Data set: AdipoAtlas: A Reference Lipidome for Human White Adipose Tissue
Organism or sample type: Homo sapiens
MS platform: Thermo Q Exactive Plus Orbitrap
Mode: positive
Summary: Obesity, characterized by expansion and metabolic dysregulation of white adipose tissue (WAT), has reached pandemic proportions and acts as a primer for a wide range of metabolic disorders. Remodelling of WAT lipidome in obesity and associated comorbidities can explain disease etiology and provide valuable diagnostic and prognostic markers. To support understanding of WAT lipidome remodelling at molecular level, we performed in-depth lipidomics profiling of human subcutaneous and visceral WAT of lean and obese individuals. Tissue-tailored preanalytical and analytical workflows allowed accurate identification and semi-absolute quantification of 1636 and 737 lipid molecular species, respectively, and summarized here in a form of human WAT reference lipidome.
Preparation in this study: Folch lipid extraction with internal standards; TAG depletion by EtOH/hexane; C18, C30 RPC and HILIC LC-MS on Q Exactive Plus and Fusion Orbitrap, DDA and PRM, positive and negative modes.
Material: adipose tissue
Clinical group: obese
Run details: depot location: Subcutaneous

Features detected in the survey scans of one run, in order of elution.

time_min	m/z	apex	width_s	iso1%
16.21	1467.125	6.0e5	7	79
16.23	703.542	2.5e6	13	-
16.23	828.551	2.0e6	16	-
16.23	703.533	1.1e6	12	41
16.23	445.367	6.9e5	10	-
16.24	741.530	3.0e6	14	-
16.24	791.577	2.4e6	16	-
16.24	149.023	1.9e6	3	-
16.24	114.092	1.4e6	15	-
16.27	1441.214	9.9e5	9	97
16.28	149.023	2.1e6	20	-
16.29	743.092	6.2e5	9	-
16.30	141.000	4.5e6	5	-
16.30	146.980	3.6e6	10	-
16.30	544.303	2.5e6	13	32
16.30	160.023	7.1e5	40	-
16.32	766.538	7.8e5	13	-
16.33	118.065	2.2e6	6	-
16.33	223.096	9.7e5	6	-
16.33	1409.104	9.2e5	8	86
16.34	760.628	5.0e6	12	43
16.34	793.543	2.3e6	20	43
16.34	737.640	1.8e6	11	-
16.34	114.092	1.4e6	33	-
16.34	361.273	1.3e6	14	-
16.34	786.540	8.7e5	15	44
16.34	159.030	9.2e5	6	-
16.35	214.084	1.3e6	12	-
16.36	118.065	2.0e6	6	-
16.36	743.593	5.7e5	11	-
16.37	728.519	2.9e6	10	45
16.37	703.607	9.9e5	6	43
16.37	526.293	7.4e5	13	-
16.38	764.522	8.9e5	9	50
16.39	740.046	8.4e5	7	60
16.39	1435.121	7.1e5	10	-
16.42	752.558	1.1e6	11	47
16.43	751.572	1.8e6	10	52
16.43	823.525	6.2e5	11	-
16.44	709.547	6.2e5	10	-
16.45	102.092	4.3e6	5	-
16.45	792.590	2.1e6	13	54
16.45	722.511	1.5e6	12	45
16.45	770.509	9.5e5	10	53
16.45	101.080	6.6e5	91	-
16.45	1436.124	6.1e5	10	59
16.46	741.562	9.2e5	17	-
16.47	822.522	1.1e6	10	-
16.47	212.074	2.3e6	947	-
16.48	118.065	2.1e6	11	-
16.49	141.000	4.4e6	7	-
16.49	214.095	1.3e6	34	-
16.49	606.509	1.0e6	12	43
16.49	732.587	8.4e5	9	51
16.49	732.597	6.3e5	13	-
16.50	144.982	6.0e6	6	-
16.50	232.119	8.8e5	36	-
16.51	159.011	1.9e6	16	-
16.51	214.084	1.2e6	8	-
16.51	748.527	6.6e5	16	-
16.52	766.574	3.0e6	16	50
16.52	735.562	2.9e6	16	-
16.52	780.044	9.1e5	12	-
16.52	783.608	6.1e5	9	-
16.53	214.094	8.3e5	7	-
16.54	904.590	1.8e6	9	48
16.55	102.092	2.7e6	3	-
16.55	820.524	1.2e6	14	-
16.55	700.572	6.8e5	9	38
16.55	195.640	6.5e5	13	-
16.56	627.534	2.9e6	9	-
16.56	805.052	1.3e6	9	-
16.56	817.558	5.9e5	7	-
16.58	821.528	7.4e5	12	-
16.59	811.594	1.6e6	14	-
16.59	628.538	1.4e6	8	28
16.59	887.564	1.0e6	10	51
16.59	779.543	9.3e5	12	-
16.60	818.060	6.1e5	9	-
16.60	146.980	3.0e6	12	-
16.60	872.538	1.7e6	10	42
16.61	830.566	3.3e6	12	55
16.61	806.555	1.5e6	9	16
16.62	102.092	2.9e6	9	-
16.62	199.189	1.8e6	58	-
16.62	574.314	1.5e6	10	28
16.62	361.273	1.4e6	10	32
16.63	103.956	1.0e6	19	-
16.65	792.551	1.0e6	9	82
16.66	556.303	7.5e5	9	33
16.66	578.512	2.2e6	9	42
16.66	717.590	1.9e6	12	33
16.66	520.436	7.6e5	8	-
16.69	141.000	4.9e6	8	-
16.70	144.982	5.9e6	5	-
16.70	214.085	9.9e5	3	-
16.71	754.574	6.2e5	10	61
16.72	189.640	1.1e6	5	-
16.73	184.073	5.8e6	12	-
16.73	834.600	3.2e6	15	48
16.73	787.593	2.0e6	15	-
16.73	767.542	1.0e6	12	-
16.73	1336.075	9.5e5	4	98
16.73	740.522	3.5e6	9	44
16.73	742.574	6.6e5	7	-
16.75	214.095	1.2e6	7	-
16.75	159.030	1.1e6	25	-
16.76	769.559	6.5e5	11	-
16.77	102.092	2.3e6	3	-
16.77	766.538	2.0e6	10	-
16.77	758.523	9.6e5	12	-
16.77	398.762	5.7e5	4	-
16.79	214.084	1.4e6	13	-
16.79	632.525	1.0e6	10	47
16.79	1159.331	6.4e5	13	106
16.79	770.061	6.0e5	9	-
16.79	758.598	2.0e6	9	42
16.79	758.625	6.2e5	12	54
16.80	144.982	5.6e6	4	-
16.80	758.615	1.2e6	12	46
16.80	610.184	1.2e6	11	45
16.81	816.590	2.0e6	16	54
16.82	1159.834	1.1e6	11	44
16.83	781.052	2.2e6	16	-
16.84	146.980	3.0e6	7	-
16.84	794.563	5.7e5	14	-
16.85	807.570	2.2e6	39	-
16.85	214.084	1.2e6	7	-
16.86	144.982	6.0e6	3	-
16.86	793.558	1.2e6	19	-
16.86	1172.841	6.4e5	11	-
16.88	806.566	4.8e6	37	-
16.88	114.092	1.3e6	6	-
16.89	102.092	4.1e6	11	-
16.90	146.980	2.8e6	4	-
16.90	796.524	2.1e6	19	47
16.90	118.065	2.1e6	15	-
16.91	848.538	3.7e6	12	51
16.91	727.572	2.4e6	11	42
16.91	874.553	9.3e5	12	-
16.91	812.557	7.4e5	11	-
16.92	794.060	9.2e5	11	30
16.94	535.433	1.1e6	7	36
16.94	743.541	6.3e5	15	25
16.94	850.544	5.8e5	10	32
16.95	716.522	1.5e6	10	39
16.97	495.441	1.9e6	10	37
16.97	214.084	1.4e6	11	-
16.99	141.000	4.8e6	12	-
16.99	146.980	2.9e6	7	-
16.99	149.023	1.9e6	25	-
16.99	214.095	1.6e6	17	-
16.99	232.120	7.9e5	9	-
17.00	778.073	1.2e6	5	90
17.01	199.189	1.7e6	22	-
17.01	791.580	7.1e5	4	-
17.02	561.449	2.3e6	10	37
17.02	530.478	1.8e6	10	39
17.02	796.585	1.3e6	12	-
17.02	774.542	8.0e5	12	-
17.03	748.527	3.1e6	10	47
17.03	843.582	1.9e6	19	49
17.03	742.537	1.2e6	18	-
17.03	739.572	9.4e5	8	33
17.04	685.436	1.1e6	10	45
17.04	521.456	5.3e6	13	29
17.04	818.605	2.6e6	10	55
17.04	776.097	9.6e5	9	29
17.04	692.549	8.2e5	10	-
17.04	791.081	7.2e5	7	-
17.05	777.601	1.5e6	18	-
17.05	753.644	8.6e5	9	71
17.06	775.547	5.7e5	10	25
17.08	214.084	1.3e6	13	-
17.09	144.982	5.8e6	4	-
17.09	751.600	6.3e5	11	-
17.09	285.242	5.8e5	11	-
17.10	691.546	3.5e6	12	-
17.10	188.401	6.4e5	12	-
17.11	680.480	6.1e6	9	45
17.11	811.604	5.3e6	16	-
17.11	114.092	1.5e6	33	-
17.11	766.610	8.1e5	6	48
17.11	632.525	6.3e5	8	-
17.12	100.076	5.7e6	3	-
17.12	141.000	4.5e6	8	-
17.12	774.589	9.3e5	23	-
17.15	184.073	5.7e6	16	-
17.15	102.092	3.7e6	9	-
17.15	522.524	2.7e6	10	46
17.15	812.606	1.7e6	15	25
17.15	311.258	7.8e5	15	-
17.15	753.584	7.8e5	5	-
17.16	548.475	1.2e6	18	32
17.18	214.096	1.2e6	4	-
17.18	782.075	1.0e6	9	45
17.20	118.065	2.2e6	17	-
17.22	171.149	8.1e5	148	-
17.23	768.551	7.3e5	17	-
17.23	822.600	6.1e5	12	-
17.24	814.571	4.1e6	12	59
17.24	547.472	2.8e6	18	-
17.24	856.543	1.3e6	7	-
17.24	804.530	1.2e6	12	47
17.24	711.566	6.9e5	10	-
17.24	770.585	5.7e5	13	24
17.24	738.540	9.7e5	14	42
17.29	118.065	2.1e6	7	-
17.29	159.011	1.9e6	37	-
17.29	744.590	8.7e5	4	-
17.30	149.023	1.9e6	12	-
17.30	214.084	1.2e6	18	-
17.31	693.562	8.3e5	16	-
17.32	587.464	3.7e6	11	34
17.32	102.092	3.3e6	4	-
17.32	796.584	3.3e6	13	50
17.32	674.511	6.5e5	9	37
17.32	603.438	5.8e5	10	44
17.35	214.095	1.2e6	10	-
17.35	223.096	1.1e6	72	-
17.36	692.559	2.1e6	15	-
17.36	747.512	1.8e6	10	-
17.36	773.528	7.7e5	11	-
17.36	727.536	7.6e5	9	-
17.36	658.540	7.3e5	12	-
17.36	745.594	6.6e5	10	29
17.37	159.030	9.8e5	17	-
17.39	141.000	4.6e6	18	-
17.41	726.534	3.5e6	9	-
17.41	610.531	8.8e5	9	18
17.42	816.587	4.0e6	15	-
17.42	746.509	3.8e6	10	-
17.42	102.092	3.5e6	5	-
17.42	719.578	2.1e6	18	-
17.42	573.487	2.0e6	9	37
17.42	772.525	1.7e6	10	-
17.43	591.498	5.9e5	10	45
17.43	149.023	2.0e6	6	-
17.45	613.480	4.5e6	14	39
17.45	609.528	4.0e6	12	-
17.45	199.189	1.8e6	42	-
17.45	798.601	1.0e6	17	-
17.47	718.575	4.4e6	19	-
17.47	817.591	2.1e6	14	-
17.47	629.454	7.8e5	15	-
17.48	100.076	6.1e6	6	-
17.48	520.509	4.7e6	9	33
17.48	561.505	2.2e6	10	-
17.48	159.011	1.9e6	6	-
17.48	820.621	1.8e6	14	53
17.48	776.558	7.5e5	11	-
17.48	780.530	7.4e5	11	-
17.49	114.092	1.3e6	3	-
17.49	146.980	3.3e6	31	-
17.49	118.065	2.2e6	7	-
17.49	1098.013	6.1e5	7	74
17.52	560.501	5.9e6	10	-
17.53	832.543	7.2e5	15	58
17.54	772.584	6.1e6	16	42
17.54	102.092	5.6e6	4	6
17.54	184.073	1.8e6	5	-
17.54	114.092	1.3e6	4	-
17.54	576.475	9.1e5	11	41
17.57	159.011	2.0e6	28	-
17.57	214.095	1.2e6	15	-
17.57	226.951	6.2e5	11	-
17.58	103.956	1.1e6	55	-
17.58	232.119	8.9e5	51	-
17.60	121.966	5.8e5	30	-
17.61	149.023	2.2e6	7	-
17.61	184.073	1.5e6	3	-
17.61	832.582	9.9e5	15	56
17.61	857.585	7.7e5	8	-
17.62	780.589	3.3e6	25	53
17.62	700.527	2.6e6	11	46
17.62	726.543	9.9e5	11	66
17.62	794.568	8.1e5	20	-
17.62	214.084	1.6e6	15	-
17.63	639.496	2.6e6	6	48
17.63	856.582	1.6e6	7	-
17.63	1158.034	1.5e6	5	78
17.63	606.486	1.4e6	6	37
17.63	655.470	6.6e5	5	43
17.64	177.055	2.2e6	39	-
17.64	223.096	1.1e6	15	-
17.65	118.065	2.1e6	4	-
17.65	149.023	2.0e6	18	-
17.67	114.092	1.5e6	38	-
17.68	184.073	3.2e6	4	-
17.68	570.537	7.5e5	9	-
17.70	634.540	4.6e6	19	-
17.70	753.587	3.3e6	10	46
17.70	544.303	7.9e5	15	40
17.70	824.538	6.1e5	7	45
17.74	141.000	5.0e6	3	-
17.75	190.144	8.3e5	4	-
17.75	761.624	1.0e6	4	-
17.75	734.602	6.2e5	4	-
17.76	756.551	5.2e6	24	-
17.76	635.544	2.2e6	17	-
17.76	570.509	7.2e5	11	-
17.77	141.000	4.2e6	2	-
17.77	573.487	6.2e5	8	-
17.78	399.769	6.0e5	11	54
17.79	784.640	8.6e5	15	-
17.79	770.061	8.3e5	13	73
17.81	608.524	4.9e6	11	-
17.81	798.540	1.3e6	27	-
17.81	756.589	1.1e6	10	-
17.81	730.573	7.5e5	9	-
17.81	591.498	6.8e5	6	46
17.81	757.554	2.3e6	24	13
17.81	704.558	2.2e6	12	46
17.81	783.636	2.1e6	11	-
17.81	190.144	1.6e6	12	-
17.81	684.203	1.5e6	10	51
17.81	1468.131	6.3e5	6	98
17.81	1494.145	5.7e5	6	54
17.82	770.595	1.6e6	3	-
17.82	738.542	9.8e5	10	-
17.82	1162.355	8.0e5	6	104
17.83	609.528	1.8e6	13	-
17.83	125.000	1.5e6	11	-
17.83	771.575	1.1e6	6	-
17.83	214.083	1.0e6	5	-
17.83	190.395	7.1e5	14	-
17.84	792.552	7.3e5	8	-
17.85	141.000	4.3e6	5	-
17.85	783.068	1.4e6	17	-
17.85	159.030	1.0e6	17	-
17.86	214.095	1.2e6	16	-
17.88	216.096	1.2e6	335	-
17.88	214.085	1.1e6	4	-
17.88	772.077	7.9e5	12	-
17.89	1163.358	5.9e5	5	-
17.92	433.781	6.2e5	3	-
17.93	214.095	1.2e6	5	-
17.94	758.625	4.4e6	15	26
17.94	144.982	4.1e6	8	-
17.94	734.603	7.0e5	7	-
17.94	810.639	6.6e5	3	-
17.94	726.543	1.7e6	11	51
17.94	574.314	6.0e5	9	42
17.97	141.000	4.6e6	3	-
17.97	809.652	1.6e6	24	-
17.97	214.084	1.3e6	14	-
17.98	779.603	8.6e5	15	-
17.99	796.621	2.8e6	13	53
17.99	745.557	1.2e6	10	-
17.99	540.535	6.5e5	10	43
18.00	596.525	8.2e5	10	45
18.00	740.520	5.8e5	7	42
18.01	833.585	3.9e6	12	-
18.01	102.092	3.6e6	22	-
18.01	146.980	2.5e6	17	-
18.01	177.055	1.9e6	20	-
18.01	149.023	1.8e6	8	-
18.02	807.574	1.1e6	10	-
18.04	836.616	5.8e6	23	50
18.04	770.606	5.7e6	15	-
18.04	718.538	4.3e6	11	42
18.04	658.540	3.8e6	9	39
18.04	744.553	2.6e6	10	-
18.04	850.554	2.0e6	12	50
18.04	900.569	1.0e6	11	-
18.04	746.570	9.9e5	12	50
18.04	684.556	9.1e5	9	-
18.04	772.611	8.0e5	12	24
18.04	799.544	5.7e5	25	-
18.05	808.076	9.5e5	10	-
18.06	760.621	8.0e5	5	54
18.06	848.556	6.2e5	11	-
18.07	102.092	4.0e6	3	-
18.07	738.543	9.8e5	10	45
18.07	834.587	6.8e5	15	-
18.07	813.620	3.2e6	12	26
18.07	663.496	5.8e5	10	-
18.08	118.065	1.9e6	5	-
18.08	589.567	6.2e5	9	43
18.09	146.980	2.9e6	13	-
18.09	214.084	1.3e6	7	-
18.10	141.000	4.4e6	7	-
18.12	118.065	2.3e6	3	-
18.12	790.535	1.3e6	10	46
18.12	796.076	9.4e5	13	-
18.12	706.574	6.7e5	15	46
18.13	141.000	5.3e6	6	-
18.13	149.023	2.2e6	7	-
18.13	820.582	6.8e5	11	-
18.16	757.594	6.4e5	15	-
18.17	214.094	8.9e5	11	-
18.18	144.982	5.9e6	2	-
18.19	184.073	2.5e6	10	-
18.19	748.585	3.6e6	20	41
18.19	818.605	1.5e6	16	44
18.19	795.575	1.3e6	13	-
18.19	825.559	9.8e5	12	-
18.19	782.605	9.6e5	13	47
18.21	118.065	2.1e6	19	-
18.22	798.093	6.1e5	7	-
